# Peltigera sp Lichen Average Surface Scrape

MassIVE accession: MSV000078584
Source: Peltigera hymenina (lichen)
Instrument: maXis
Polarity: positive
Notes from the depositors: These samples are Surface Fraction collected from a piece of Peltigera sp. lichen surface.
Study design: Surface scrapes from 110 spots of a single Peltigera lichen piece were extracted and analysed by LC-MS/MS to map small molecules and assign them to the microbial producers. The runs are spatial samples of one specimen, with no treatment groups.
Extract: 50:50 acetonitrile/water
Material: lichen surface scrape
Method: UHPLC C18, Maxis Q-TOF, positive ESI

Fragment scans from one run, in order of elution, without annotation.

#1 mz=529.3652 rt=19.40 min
183.0437 (60), 243.9417 (70), 250.2477 (82), 269.2585 (53), 273.1492 (62), 278.2485 (66), 315.2637 (48), 325.0822 (47), 337.2773 (47), 362.9400 (72), 388.4757 (54), 391.2832 (48), 401.3737 (54), 417.3603 (47), 441.2729 (53), 465.3343 (59), 466.3372 (63), 490.4395 (47), 526.3877 (97), 526.4590 (59), 527.4230 (62), 529.3695 (999)

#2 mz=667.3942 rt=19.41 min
127.0359 (75), 137.0610 (106), 147.0851 (80), 158.9663 (80), 226.9489 (120), 242.9263 (108), 279.2089 (78), 281.1729 (78), 282.1718 (82), 283.2623 (132), 287.0286 (101), 294.9289 (82), 301.1447 (80), 313.2738 (78), 362.9160 (116), 385.2350 (248), 386.2314 (78), 407.2008 (257), 537.2996 (234), 538.3076 (120), 578.4520 (80), 667.4001 (999)

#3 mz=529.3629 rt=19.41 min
109.0965 (52), 150.0886 (48), 173.1374 (59), 217.1024 (67), 226.9537 (48), 324.0496 (48), 366.9896 (54), 378.3509 (49), 379.3349 (62), 396.1315 (49), 397.3050 (49), 443.3199 (49), 461.1212 (48), 463.1819 (54), 473.3956 (52), 487.2993 (61), 494.4368 (48), 514.4447 (50), 526.3694 (115), 526.8062 (49), 527.3840 (62), 529.3668 (999)

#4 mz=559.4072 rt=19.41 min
161.0901 (76), 183.0923 (71), 211.1618 (61), 214.9618 (62), 253.0655 (67), 307.0380 (61), 313.1540 (77), 337.1860 (62), 352.9053 (76), 372.9234 (61), 375.2717 (83), 377.2445 (64), 425.3079 (76), 450.8911 (70), 478.3017 (68), 480.1012 (71), 493.3881 (136), 494.1271 (73), 515.3781 (64), 540.2578 (68), 557.4724 (61), 559.4105 (999)

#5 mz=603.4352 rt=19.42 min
156.0003 (108), 158.9877 (95), 163.1530 (102), 173.0758 (400), 175.0782 (99), 176.0672 (104), 226.9471 (178), 301.2137 (123), 362.9239 (95), 401.9321 (114), 402.9424 (99), 430.9088 (146), 450.1306 (99), 455.2689 (159), 465.3307 (140), 469.9438 (104), 532.8674 (95), 539.3792 (93), 569.3497 (93), 601.2818 (108), 601.5037 (133), 603.4401 (999)

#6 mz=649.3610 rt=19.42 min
129.9825 (163), 203.0530 (96), 217.1036 (135), 226.9579 (102), 306.2678 (113), 323.2189 (102), 352.8940 (109), 392.2668 (100), 399.9117 (109), 430.9138 (102), 465.3407 (115), 483.9904 (94), 579.3954 (102), 581.3735 (999), 582.3930 (412), 583.3837 (145), 603.3543 (243), 604.3625 (149), 612.9240 (113), 645.4726 (96), 647.4325 (380), 649.3663 (111)

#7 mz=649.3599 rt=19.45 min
158.9648 (221), 159.0081 (86), 203.0543 (90), 212.1555 (96), 217.1058 (152), 227.9549 (96), 230.9214 (85), 244.1692 (117), 254.8994 (86), 362.9230 (169), 390.2479 (96), 443.1935 (92), 573.4615 (88), 581.3788 (999), 582.3817 (415), 583.3932 (186), 603.3718 (329), 604.3664 (138), 645.5098 (85), 647.3652 (110), 647.4434 (332), 647.5924 (135)

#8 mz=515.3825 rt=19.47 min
146.1216 (73), 150.1293 (76), 173.0777 (74), 217.1068 (74), 226.9519 (71), 241.1465 (68), 255.1348 (82), 292.2016 (61), 304.1788 (63), 309.9895 (84), 375.9362 (66), 381.3117 (68), 430.6606 (81), 445.2552 (81), 445.3644 (73), 452.4575 (73), 477.3155 (104), 497.3946 (64), 499.4164 (66), 512.3863 (63), 513.3597 (64), 515.3893 (999)

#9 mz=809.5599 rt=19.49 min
158.9719 (31), 217.1026 (55), 226.9520 (74), 264.1107 (34), 265.9619 (32), 339.2768 (31), 391.2549 (122), 438.8272 (32), 438.9940 (31), 440.3086 (38), 441.2980 (999), 441.3770 (31), 441.4196 (38), 442.2986 (225), 442.7280 (31), 443.2952 (94), 477.3846 (33), 491.2035 (36), 695.4504 (32), 807.5125 (43), 807.6636 (40)

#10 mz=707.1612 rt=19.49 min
217.1066 (122), 223.1097 (148), 226.9507 (163), 271.1371 (134), 283.2615 (118), 339.2881 (434), 362.9319 (139), 431.9026 (111), 513.3899 (127), 653.5543 (118), 669.0627 (111), 672.9525 (181), 673.9364 (141), 693.9554 (108), 701.3521 (125), 703.2210 (158), 703.4446 (122), 704.2238 (193), 705.1947 (146), 705.4924 (229), 705.6595 (120), 707.1694 (999)

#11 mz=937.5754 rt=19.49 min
226.9467 (138), 240.1212 (99), 242.9237 (95), 342.2087 (91), 427.1235 (95), 441.3001 (91), 445.4396 (95), 457.3261 (99), 461.3041 (116), 520.2994 (99), 521.4778 (106), 569.4980 (89), 594.9890 (99), 634.8834 (100), 656.7435 (108), 660.3452 (89), 718.5555 (104), 847.7460 (97), 872.8407 (93), 924.8346 (89), 935.5656 (341), 937.5859 (999)

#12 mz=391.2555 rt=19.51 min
65.0452 (24), 125.8832 (31), 164.8659 (26), 173.1007 (27), 227.1438 (24), 238.2308 (32), 251.0999 (31), 257.1441 (29), 260.8597 (27), 263.1794 (22), 266.1227 (27), 280.9176 (25), 294.9938 (23), 331.2384 (28), 348.2693 (31), 356.0267 (24), 365.1731 (29), 388.9821 (22), 389.2531 (45), 389.2785 (39), 389.3462 (38), 391.2595 (999)
